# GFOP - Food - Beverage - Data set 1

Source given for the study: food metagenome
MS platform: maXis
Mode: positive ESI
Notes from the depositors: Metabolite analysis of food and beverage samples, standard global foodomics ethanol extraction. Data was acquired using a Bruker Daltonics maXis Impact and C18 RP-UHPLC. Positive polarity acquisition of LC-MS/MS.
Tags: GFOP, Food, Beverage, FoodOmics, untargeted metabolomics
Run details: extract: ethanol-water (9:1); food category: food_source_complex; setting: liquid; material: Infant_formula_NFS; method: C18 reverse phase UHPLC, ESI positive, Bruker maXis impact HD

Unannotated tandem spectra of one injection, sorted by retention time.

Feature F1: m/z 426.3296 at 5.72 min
355.269/999  356.273/314  373.282/102  213.165/62  337.262/45  273.191/41  161.136/38  245.156/38  357.279/38  227.184/36  247.174/36  147.116/35  199.151/34  159.119/33  254.200/30  255.212/29  319.249/28  246.160/25  145.105/25  227.150/22  133.103/22  175.148/21

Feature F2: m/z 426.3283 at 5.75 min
355.269/999  356.273/310  373.282/191  213.164/113  227.182/75  245.160/71  173.134/58  145.098/52  133.105/49  254.203/46  119.090/44  183.125/44  241.202/43

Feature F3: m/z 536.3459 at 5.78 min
184.076/999  518.334/227  104.108/219  519.337/70  335.266/57  86.097/53  125.002/53  258.101/47

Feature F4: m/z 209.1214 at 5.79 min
153.057/999  125.062/298  168.080/259  151.080/145  110.038/144  179.073/102  194.097/98  147.044/73  133.068/68  119.050/67  154.058/61  131.051/54  111.046/46  169.084/43  91.055/42  103.054/42  163.078/35  93.034/34  138.033/31  165.057/28  133.028/28  162.070/27  167.073/24  123.046/24  152.052/23  123.087/21  95.048/20  161.064/20

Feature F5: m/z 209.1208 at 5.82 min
153.057/999  125.061/363  168.082/304  179.074/144  151.077/142  110.038/130  147.046/119  119.052/94  91.056/85  194.096/84  133.067/77  131.052/74  154.060/71  103.055/70  93.035/56  138.034/55  163.078/45  111.045/35  147.080/33  108.022/32  161.060/32  105.073/27  123.084/26  177.098/23  95.050/22  149.062/22  107.050/21  116.061/21

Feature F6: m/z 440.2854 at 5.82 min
184.076/999  104.109/198  440.285/126  257.214/84  185.080/67  125.001/66  86.097/56  422.275/34  258.114/31

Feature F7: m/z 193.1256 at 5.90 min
91.056/999  105.046/516  105.072/408  137.062/403  93.071/227  77.039/191  119.087/186  147.119/160  119.052/149  133.067/142  95.050/123  109.065/117  138.067/105  117.071/92  79.056/90  142.078/89  81.071/87  175.116/86  135.047/75  107.051/63  129.070/62  145.103/61  118.079/42  92.060/39

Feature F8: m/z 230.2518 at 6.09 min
230.252/999  212.238/210  58.068/126  135.086/87  213.247/48

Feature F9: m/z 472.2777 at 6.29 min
119.087/999  135.082/534  184.076/184  107.087/147  120.091/116  185.079/81  129.056/69  281.145/47  136.085/47  415.218/44  147.069/35  133.067/32  282.148/22  111.045/21

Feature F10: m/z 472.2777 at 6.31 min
119.087/999  135.082/506  184.076/184  107.087/110  185.079/96  120.090/92  129.058/68  136.085/60  133.065/50  281.141/36  111.048/34  91.055/32  147.067/29  415.220/26  125.004/25  108.092/21

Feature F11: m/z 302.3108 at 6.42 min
302.311/999  284.299/176  106.085/48  285.302/28  88.077/21

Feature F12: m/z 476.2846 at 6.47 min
335.263/999  336.265/293  304.270/265  305.272/78  173.024/76  261.224/70  95.088/66  107.086/60  216.064/59  133.101/57  285.245/50  109.102/50  81.073/49  98.986/48  159.118/47  121.102/46  135.118/45  123.120/43  337.273/41  147.120/38  145.104/38  119.087/36  155.011/34  184.073/32  105.073/31  93.072/27  161.135/27  79.056/26
